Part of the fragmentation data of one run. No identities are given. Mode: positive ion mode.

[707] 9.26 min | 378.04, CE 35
309.97,100

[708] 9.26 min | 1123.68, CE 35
1065.62,100
1105.64,25
994.55,7
1095.62,4
1037.62,4
1066.64,3
863.45,3

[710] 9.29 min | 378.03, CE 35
309.98,100

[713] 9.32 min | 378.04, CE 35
309.96,100

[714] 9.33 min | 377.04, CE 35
308.99,100
308.01,32

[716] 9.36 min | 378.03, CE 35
310.01,100

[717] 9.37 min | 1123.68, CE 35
1065.63,100
1105.67,26
994.59,8
1037.64,4
1095.66,4
1066.58,3
863.44,3

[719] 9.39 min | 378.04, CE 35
309.99,100

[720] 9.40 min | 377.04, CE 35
309.03,100
308.12,40

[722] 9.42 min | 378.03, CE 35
309.96,100

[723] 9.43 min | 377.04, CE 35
309.00,100
307.99,30

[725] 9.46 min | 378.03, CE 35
309.97,100

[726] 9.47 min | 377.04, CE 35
308.99,100
308.01,30

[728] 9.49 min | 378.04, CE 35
309.99,100

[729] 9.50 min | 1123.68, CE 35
1065.62,100
1105.66,25
994.58,8
1037.61,4
1095.64,4
1066.66,4
863.54,2
898.55,2

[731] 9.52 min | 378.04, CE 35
309.93,100

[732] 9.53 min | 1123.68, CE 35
1065.63,100
1105.66,25
994.57,7
1037.65,4
1095.64,4
1066.66,3
863.51,2

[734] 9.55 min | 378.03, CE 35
309.95,100

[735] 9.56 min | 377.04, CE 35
308.97,100
307.98,31

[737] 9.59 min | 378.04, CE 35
309.97,100

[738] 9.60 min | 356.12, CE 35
338.84,100
177.08,73
338.00,14

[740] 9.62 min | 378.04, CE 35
310.00,100

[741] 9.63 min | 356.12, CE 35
338.78,100
177.00,71
337.95,15
251.15,3
260.14,2
227.16,2
194.07,2
217.07,2

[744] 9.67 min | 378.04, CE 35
310.00,100

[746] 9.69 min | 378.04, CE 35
310.00,100

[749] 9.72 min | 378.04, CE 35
309.98,100

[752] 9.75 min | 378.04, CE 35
309.96,100

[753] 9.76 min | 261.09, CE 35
184.98,100
242.98,66
229.22,29
197.23,25
195.12,22
198.60,19
171.15,19
115.08,13
220.15,10
181.21,10

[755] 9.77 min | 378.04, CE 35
309.99,100

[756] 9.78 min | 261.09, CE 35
243.04,100
185.08,58
228.96,56
220.11,25
180.86,22
195.26,20
171.12,15
199.15,13
215.06,11
201.11,8

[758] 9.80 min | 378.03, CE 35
309.95,100

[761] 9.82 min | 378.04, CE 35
309.97,100

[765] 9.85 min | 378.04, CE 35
309.99,100

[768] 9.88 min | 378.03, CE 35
309.95,100

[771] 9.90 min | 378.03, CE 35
309.95,100

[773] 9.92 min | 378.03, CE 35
309.97,100

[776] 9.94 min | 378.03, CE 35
309.98,100

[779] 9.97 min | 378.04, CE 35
310.00,100

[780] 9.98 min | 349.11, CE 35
217.07,100
275.20,9
317.17,7
155.01,4
331.13,3
304.09,3
303.02,3
264.01,3
288.83,3

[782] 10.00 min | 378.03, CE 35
309.98,100

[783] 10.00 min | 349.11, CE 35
217.15,100
275.12,7
317.19,7
155.11,3
303.22,3
264.10,2

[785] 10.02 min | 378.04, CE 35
309.97,100

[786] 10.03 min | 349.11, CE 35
217.05,100
317.20,11
275.17,8
303.12,4
331.17,3
155.08,3
289.19,2

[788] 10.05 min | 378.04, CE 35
309.99,100

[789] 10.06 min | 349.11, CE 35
217.04,100
317.23,15
275.09,8
331.22,6
289.07,5
245.09,4
303.04,4
155.08,4
187.15,4
312.99,2

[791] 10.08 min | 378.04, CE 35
309.98,100

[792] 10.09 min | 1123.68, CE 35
1065.62,100
1105.65,25
994.63,8
1037.65,4
1095.71,4
1066.68,3
863.53,3

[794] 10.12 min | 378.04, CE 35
309.99,100

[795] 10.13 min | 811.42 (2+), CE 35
736.41,100
737.05,93
680.09,84
788.18,29
1164.53,28
722.69,22
666.15,22
1165.56,17
681.00,15
1065.47,13

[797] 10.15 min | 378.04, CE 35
309.98,100

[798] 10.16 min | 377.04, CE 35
308.97,100
307.99,29

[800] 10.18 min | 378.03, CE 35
309.97,100

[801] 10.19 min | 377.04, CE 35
309.01,100
308.01,31

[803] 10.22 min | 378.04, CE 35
309.96,100

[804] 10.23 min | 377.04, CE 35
309.02,100
308.03,31

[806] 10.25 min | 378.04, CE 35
309.95,100

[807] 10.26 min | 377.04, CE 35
308.97,100
307.97,32

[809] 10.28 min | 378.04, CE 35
309.98,100

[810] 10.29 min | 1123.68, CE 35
1065.62,100
1105.66,25
994.60,7
1037.63,4
1095.64,4
1066.71,4
863.43,3

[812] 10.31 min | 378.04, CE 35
309.97,100

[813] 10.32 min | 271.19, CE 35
229.92,100
254.50,61
253.08,53
185.07,28
227.09,26
225.01,26
141.19,19
204.95,19
186.05,19
173.98,16

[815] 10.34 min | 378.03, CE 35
309.98,100

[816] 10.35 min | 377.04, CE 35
308.99,100
307.97,31

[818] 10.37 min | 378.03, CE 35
309.97,100

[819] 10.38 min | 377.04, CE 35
308.99,100
307.99,31

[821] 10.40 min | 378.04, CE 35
309.99,100

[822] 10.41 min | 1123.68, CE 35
1065.62,100
1105.64,24
994.58,8
1037.69,4
1095.66,3
1066.69,3
863.59,2

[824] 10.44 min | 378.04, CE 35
309.98,100

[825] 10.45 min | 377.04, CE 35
308.98,100
308.00,31

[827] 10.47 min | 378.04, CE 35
309.99,100

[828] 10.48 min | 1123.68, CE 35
1065.63,100
1105.67,25
994.63,7
1037.66,4
1095.65,3
1066.61,3
863.52,2

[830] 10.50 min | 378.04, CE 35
309.98,100

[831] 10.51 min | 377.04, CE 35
309.03,100
308.01,32

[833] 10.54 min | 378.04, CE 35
310.00,100

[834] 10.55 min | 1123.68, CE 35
1065.61,100
1105.66,24
994.60,7
1037.67,4
1095.65,3
1066.62,2
863.46,2

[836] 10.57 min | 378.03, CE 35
309.98,100

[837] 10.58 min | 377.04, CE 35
308.97,100
307.97,31

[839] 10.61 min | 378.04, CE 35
309.96,100

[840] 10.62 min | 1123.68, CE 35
1065.63,100
1105.68,24
994.59,7
1037.65,4
1066.70,3
1095.65,3
863.56,2

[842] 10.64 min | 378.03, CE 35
309.99,100

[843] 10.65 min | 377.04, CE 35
308.99,100
307.99,30

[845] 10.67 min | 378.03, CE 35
309.96,100

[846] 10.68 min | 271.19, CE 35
253.06,100
174.08,61
230.12,52
134.99,39
225.09,37
141.07,34
262.28,30
190.05,26
227.16,25
243.10,18

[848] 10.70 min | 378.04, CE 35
309.95,100

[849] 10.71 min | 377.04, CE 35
308.98,100
307.99,29

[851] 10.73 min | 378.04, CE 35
309.96,100

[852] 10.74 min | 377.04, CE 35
308.99,100
308.00,28

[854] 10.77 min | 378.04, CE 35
309.97,100

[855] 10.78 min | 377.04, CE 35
309.00,100
307.99,29

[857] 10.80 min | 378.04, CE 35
309.95,100

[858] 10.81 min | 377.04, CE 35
309.03,100
308.12,36

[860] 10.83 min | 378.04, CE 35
309.97,100

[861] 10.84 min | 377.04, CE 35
308.98,100
307.98,31

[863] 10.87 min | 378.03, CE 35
309.95,100

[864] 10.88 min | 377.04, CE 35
309.00,100
308.02,31

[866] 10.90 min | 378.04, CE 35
309.97,100

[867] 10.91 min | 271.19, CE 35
261.94,100
253.09,67
254.50,38
141.17,36
243.03,31
190.28,27
227.17,24
225.19,23
203.22,21
229.10,21

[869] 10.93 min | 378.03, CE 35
309.96,100

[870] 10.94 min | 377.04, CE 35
308.96,100
307.99,31

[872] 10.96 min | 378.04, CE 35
309.98,100

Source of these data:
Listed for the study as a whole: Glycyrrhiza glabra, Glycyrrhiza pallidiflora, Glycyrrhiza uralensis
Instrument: LTQ-FT (Thermo Fisher Scientific)
Run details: isolate: KDRI2022_SE34_GU0001; tissue: leaf; organism: Glycyrrhiza uralensis
Study: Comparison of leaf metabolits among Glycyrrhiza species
